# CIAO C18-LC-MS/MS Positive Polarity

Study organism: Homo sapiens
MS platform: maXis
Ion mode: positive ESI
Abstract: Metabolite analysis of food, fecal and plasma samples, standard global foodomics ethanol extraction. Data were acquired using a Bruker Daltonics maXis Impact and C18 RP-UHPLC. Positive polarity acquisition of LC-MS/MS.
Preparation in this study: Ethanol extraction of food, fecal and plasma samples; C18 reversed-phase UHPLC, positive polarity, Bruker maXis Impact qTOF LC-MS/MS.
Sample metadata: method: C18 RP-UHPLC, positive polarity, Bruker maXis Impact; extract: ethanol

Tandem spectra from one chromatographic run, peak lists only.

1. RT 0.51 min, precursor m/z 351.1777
120.079 999
166.085 551
351.177 214
149.057 156
131.047 92
181.086 88
121.080 85
293.172 71
294.136 69
349.174 55
293.136 53

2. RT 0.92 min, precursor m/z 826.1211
622.029 999
188.069 299
623.031 189
205.098 150
209.080 58
189.073 36
644.008 33

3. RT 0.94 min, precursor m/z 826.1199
622.029 999
188.068 376
623.035 148
205.096 134
189.072 83
209.078 36

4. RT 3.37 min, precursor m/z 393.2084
393.208 999
209.077 103
175.026 46
123.081 41
206.806 36
288.937 35

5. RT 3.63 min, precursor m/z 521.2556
521.256 999
267.117 119
295.109 53
271.118 48
323.143 44
242.080 41
279.119 41
193.082 40
253.146 39
139.007 38
297.136 37

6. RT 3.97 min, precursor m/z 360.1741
360.173 999
109.063 861
123.041 746
99.042 470
145.018 447
233.069 414
197.077 410
330.164 368

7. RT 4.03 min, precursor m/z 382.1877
382.187 999
331.173 127
303.141 121
379.678 116
347.165 110
99.044 106
111.042 100
223.091 87
251.082 87
89.062 86
133.085 86
145.020 86
238.104 83
349.185 78
379.181 76
305.157 74
175.057 71
195.058 67
204.089 63
323.137 61
253.109 60
195.098 57
136.987 57
163.073 57

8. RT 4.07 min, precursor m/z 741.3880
741.390 999
223.092 47
197.074 30
423.213 29
211.095 26
283.117 22

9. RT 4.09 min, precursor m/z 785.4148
785.415 999
133.085 8
120.078 5

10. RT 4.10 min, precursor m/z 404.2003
404.200 999
139.007 145
255.120 105
233.070 102
391.195 94
401.691 84
165.051 69
329.156 67
197.080 66
271.113 66
123.041 65
189.039 62
89.059 59
179.064 59
393.209 55
179.104 54
121.098 50
139.072 50
159.115 50
152.058 49
97.988 45
349.176 45
125.061 41
186.961 41
401.193 41
111.040 40
163.109 40

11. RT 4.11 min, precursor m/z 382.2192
133.085 999
89.059 941
99.043 620
189.042 587
111.043 462
87.042 341
223.093 299
181.081 281
177.113 271
195.100 268
237.111 261
129.050 258
365.149 256
155.065 253
123.039 246
145.015 238
109.063 233
174.071 231
243.051 231
279.118 223
102.066 201
277.098 201
207.102 198
207.055 191

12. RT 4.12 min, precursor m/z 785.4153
785.415 999
413.175 28
403.191 18
429.216 18
133.083 16
179.038 15
385.181 14
343.172 13
415.204 13
489.235 13

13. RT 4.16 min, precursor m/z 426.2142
426.214 999
423.709 85
423.214 77
391.193 63
233.071 53
209.077 47
393.212 46
99.045 43
347.165 43
419.224 40
349.177 40
223.093 39
197.077 37
195.095 34
180.105 33
89.059 32
111.042 31
181.081 31
123.080 30
251.124 30
267.116 28
95.048 26
287.141 26
237.112 26
306.157 25
295.150 25
323.145 24
337.163 24

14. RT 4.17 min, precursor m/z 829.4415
829.442 999
267.119 18
483.213 17
209.078 14
110.070 13
429.207 12
427.106 12
489.226 12
533.026 12

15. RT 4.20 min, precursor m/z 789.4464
789.444 999
415.191 86
209.076 78
485.231 61
786.433 60
311.139 59
283.115 57
424.268 53
264.139 51
409.180 47
505.219 47
137.052 46

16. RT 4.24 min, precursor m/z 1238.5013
740.285 999
926.346 474
869.326 445
1073.417 440
741.288 413
611.240 345
497.199 266
1074.423 264
852.302 246
870.331 243
909.323 223
927.348 221
723.263 185
742.292 150
594.215 148
612.237 139
1045.422 137
382.173 136
853.305 122
1238.495 108
373.135 108
1221.478 106
244.092 105
628.261 99
1056.399 93
430.158 93
1075.412 92
499.216 92
722.271 90
851.314 88
1046.424 84
971.376 81
910.330 80
354.177 77
602.208 75
724.269 73

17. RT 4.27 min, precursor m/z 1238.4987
740.286 999
869.328 535
741.286 525
1073.420 430
611.243 412
926.342 406
497.199 304
927.354 239
1074.418 223
909.322 214
870.328 213
382.167 204
852.303 187
612.231 161
742.292 160
594.213 148
723.262 142
1221.475 131
1238.502 131
498.194 127
853.305 123
1045.419 121
373.133 120
1075.422 112
722.273 108
499.220 100
566.224 99
244.091 98
1056.398 90
871.330 85
910.316 78
344.121 77
928.351 77
724.250 75
628.258 74
908.339 72

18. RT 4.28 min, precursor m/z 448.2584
133.086 999
139.005 605
123.079 549
218.096 517
177.108 494
89.060 482
129.051 466
123.043 462
195.096 446
99.042 442
193.084 418
277.091 406
111.043 394
243.096 386
111.079 366
283.119 346
137.094 334
303.114 334
179.043 322
291.084 322
445.222 322
233.068 314
155.066 307
197.073 307
157.021 303

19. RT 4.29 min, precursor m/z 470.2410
470.239 999
209.079 204
237.108 134
267.117 125
467.233 92
139.006 90
223.091 79
295.117 69
131.067 66
437.231 65
181.082 63
123.042 62
226.979 61
339.175 58
325.165 57
210.084 55
391.194 55
179.106 54
271.111 54
283.112 51
99.042 50
253.138 50
279.114 50
133.084 47
327.194 45
122.062 44
324.150 44
337.156 44

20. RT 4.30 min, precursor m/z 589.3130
589.311 999
586.305 208
586.804 100
133.085 84
89.059 70
177.109 62
437.239 53
587.310 46
349.178 40
305.152 35
197.079 29
558.014 28
111.042 27
261.132 26
195.124 25
564.796 25
255.122 25
345.149 25
329.153 24
393.202 23
243.118 22
183.060 22
357.149 22
123.039 21
393.970 19
173.077 19
287.142 18
217.105 18
371.185 18
321.124 17
481.271 17
181.079 17
101.059 17
155.069 16
323.148 16
295.153 16

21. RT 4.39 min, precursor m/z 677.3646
677.363 999
674.353 123
133.085 72
674.861 72
675.353 68
177.110 67
89.059 64
652.335 50
481.258 40
437.230 39
393.207 32
209.077 32
123.040 32
415.198 30
131.067 30
663.832 30
403.192 28
525.292 27
349.179 26
261.128 24
255.119 23
333.056 22
221.133 20
155.067 18
655.350 18
137.057 17
183.061 17
343.162 16
569.307 16
312.084 16
277.100 15
381.183 15
526.307 15
217.101 14
357.152 14
367.204 14

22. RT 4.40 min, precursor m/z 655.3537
655.351 999
652.343 148
652.844 108
133.084 86
89.058 67
653.347 48
437.234 32
481.262 27
261.129 22
349.186 22
177.110 21
393.210 19
525.289 18
209.077 18
87.041 17
305.156 17
653.845 11
243.120 11
569.315 10
630.336 10
155.068 10
287.146 10
111.043 9
217.103 9
137.060 9
181.083 8
463.252 8
175.094 8
221.136 8
131.068 7
134.088 7
197.079 7
218.104 7
255.114 7
195.120 7
306.159 7

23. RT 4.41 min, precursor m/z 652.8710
133.084 999
89.059 632
481.261 364
437.236 339
177.108 234
525.290 214
393.206 200
349.180 168
287.147 165
217.103 163
261.130 143
87.041 140
329.156 135
155.068 133
375.199 117
111.043 116
305.151 115
139.004 108
381.187 108
323.142 107
569.316 101
394.206 94
137.056 90
415.198 88
547.270 83
353.156 68
477.225 67
175.098 67
341.156 67
99.043 66
311.152 66
507.276 66
197.079 64
631.332 63
277.100 60

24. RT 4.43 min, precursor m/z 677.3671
677.364 999
674.356 128
674.858 80
675.361 59
133.084 57
89.058 39
177.111 29
437.233 24
481.261 22
349.182 16
393.210 15
525.289 13
287.146 12
137.059 11
111.042 11
199.093 11
261.133 11
463.252 10
221.131 10
305.156 9
155.068 8
131.070 7
87.045 7
652.854 7
217.106 7
195.123 7
209.078 7
239.145 6
438.236 6
375.202 6
90.059 6
482.270 5
591.300 5
341.153 5

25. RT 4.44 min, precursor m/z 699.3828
699.378 999
133.084 209
696.369 164
696.871 129
89.059 94
177.111 88
697.371 44
525.289 42
221.125 35
381.191 25
305.157 24
481.254 24
195.118 21
437.237 21
674.363 20
685.338 20
697.874 20
137.058 20
393.210 19
217.103 19
232.141 19
349.184 18
175.096 18
341.156 17
375.205 17
255.118 17
287.147 17
283.113 15
155.068 15
179.068 15
267.119 15
482.270 15
685.848 15
261.130 14
181.084 14
178.115 13

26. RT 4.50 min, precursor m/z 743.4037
743.404 999
133.085 233
740.394 131
740.900 104
89.059 96
177.112 76
741.393 54
481.257 46
137.057 40
209.077 35
393.209 32
349.185 29
525.292 25
305.155 24
729.872 24
331.175 21
327.204 21
438.238 20
113.060 19
569.313 19
239.148 18
419.223 17
420.233 16
155.070 16
175.096 16
721.392 16
477.227 15
437.233 15
507.278 14
718.391 14
413.173 14
131.070 13
267.126 13
371.228 13
482.261 13
221.140 13

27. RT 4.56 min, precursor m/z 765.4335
762.409 999
133.084 869
762.912 844
89.058 529
763.413 344
437.236 224
177.109 221
481.262 221
763.915 217
393.207 183
569.314 147
525.284 147
349.182 137
305.157 118
261.130 104
155.070 102
134.087 96
99.042 90
463.254 89
221.108 87
613.337 86
95.047 80
419.225 80
243.120 72
111.045 69
223.094 69
287.148 66
331.176 66
90.062 65
181.083 65
375.201 63
403.187 63
175.096 60
199.093 54
173.078 53
411.198 53

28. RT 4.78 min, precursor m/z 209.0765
167.992 999
165.978 207
194.007 164
136.020 140
135.012 118
124.019 49
93.068 40

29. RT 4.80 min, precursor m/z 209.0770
167.992 999
135.013 171
165.976 127
150.063 91
107.046 77
136.021 69
81.068 52
140.957 52
124.020 43
135.075 42
139.004 41
123.080 40
161.031 39

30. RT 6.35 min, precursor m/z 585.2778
299.137 999
123.040 211
300.142 145
193.083 113
181.082 111
237.107 98
329.152 94
209.075 93
137.056 83
123.077 79
558.015 79
295.154 74
223.093 68
253.100 65
283.113 65
177.088 63
295.113 61
109.063 59
281.133 58
183.064 58
297.130 58
267.120 57
97.065 57
301.137 57
339.136 57
585.278 55
269.133 55
341.157 55
195.099 53
311.148 50
325.157 48
179.103 47
397.182 47
169.084 47
286.131 47
255.119 45

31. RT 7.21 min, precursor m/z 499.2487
184.073 999
123.040 653
123.079 402
181.082 379
237.107 319
193.082 286
197.076 265
97.063 253
209.077 245
137.057 221
165.049 197
163.071 187
251.122 184
104.104 182
223.095 170
195.097 165
124.996 148
253.104 148
295.151 145
267.117 139
177.085 136
497.269 134
109.063 132
137.098 132
251.087 130
279.120 125
185.078 122
121.061 117
293.132 117
293.170 115
221.115 108
499.246 107
478.330 106
155.068 105
311.141 102
124.084 101

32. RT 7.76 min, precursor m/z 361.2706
361.269 999
123.079 141
141.089 129
139.074 117
93.071 109
255.121 96
91.054 91
197.077 87
128.083 85
113.060 79
219.140 76
135.080 69
123.040 63
97.065 59
159.077 58
107.085 55
275.195 55

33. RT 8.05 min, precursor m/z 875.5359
875.529 999
309.278 684
133.086 212
310.279 111
123.041 95
459.224 90
89.059 89
443.226 87
209.076 82
137.057 81
184.073 80
177.113 80
237.107 74
253.105 72
295.148 72
311.147 71
872.514 69
195.098 67
197.076 66
99.042 65
873.516 61
181.078 59
873.012 58
123.080 57
455.226 57
193.084 56
223.094 51
457.241 51
499.261 51
873.450 49
239.088 49
283.113 48
249.108 46
177.085 46
281.138 46
165.085 44

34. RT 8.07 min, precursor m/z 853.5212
853.516 999
309.279 695
310.280 185
133.085 151
181.082 89
197.078 87
184.073 85
195.096 79
851.001 77
137.057 74
209.076 69
850.504 69
177.111 69
851.509 69
223.092 68
89.058 66
97.063 61
123.039 56
461.239 52
139.076 51
237.107 51
365.191 51
123.079 48
255.117 45
283.112 45
295.148 45
211.091 44
253.107 43
851.465 43
397.174 42
403.196 41
99.043 41
253.139 40
267.123 39
281.135 39
351.168 38

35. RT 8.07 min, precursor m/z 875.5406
309.277 999
133.084 330
184.071 224
310.279 220
137.056 174
255.119 152
177.111 150
209.078 147
89.059 146
195.097 146
873.013 131
181.081 130
197.076 118
123.041 112
123.079 108
441.211 106
237.106 97
193.082 87
295.148 87
387.197 81
251.121 76
399.194 76
327.177 74
121.099 72
211.093 70
872.507 70
375.200 70
427.226 68
183.101 67
267.117 66
179.106 66
325.162 66
873.445 64
471.220 63
832.010 63
115.073 62

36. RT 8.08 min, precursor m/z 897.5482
897.541 999
309.278 495
133.085 180
137.057 117
310.281 94
197.077 87
89.060 71
237.111 68
177.109 59
97.063 57
113.059 56
854.007 55
255.118 55
895.035 52
195.103 51
193.082 51
209.077 49
184.069 48
455.236 48
221.138 48
269.130 42
483.253 42
481.243 39
123.038 39
221.118 39
441.215 38
211.092 37
357.147 37
499.246 35
271.116 35
895.550 35
423.197 34
459.227 34
239.090 34
367.175 34
267.152 33

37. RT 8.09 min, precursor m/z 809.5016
184.072 999
309.278 238
310.284 50
133.084 46
185.076 38
89.059 32
123.041 31

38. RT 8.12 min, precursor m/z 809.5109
184.072 999
309.279 179
310.282 56
185.076 43
133.085 40

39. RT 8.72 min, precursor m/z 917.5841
917.584 999
237.108 70
123.039 68
123.080 67
459.220 62
195.098 59
253.102 58
255.117 50
499.252 47
137.055 46
99.045 46
485.233 43
209.081 42
517.263 41
283.114 41
181.084 39
457.210 36
469.238 36
211.094 35
483.256 35
235.128 35
309.275 35
555.280 33
223.091 33
439.228 33
309.162 32
295.156 32
501.267 32
473.229 31
383.177 30
115.075 29
489.232 29
915.462 29
441.208 29
455.216 28
525.270 28

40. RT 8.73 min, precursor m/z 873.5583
873.556 999
123.041 97
184.071 93
137.054 72
181.083 70
267.122 68
223.095 64
311.143 64
237.107 61
179.065 59
211.093 59
193.081 57
197.077 57
253.105 55
255.118 52
209.076 50
297.128 50
443.230 44
497.267 43
499.250 43
269.136 43
195.097 42
137.096 42
455.226 42
323.144 41
99.044 41
385.181 38
439.223 38
489.235 38
399.196 38
469.235 38
515.251 37
121.063 36
411.201 36
123.080 35
325.163 35
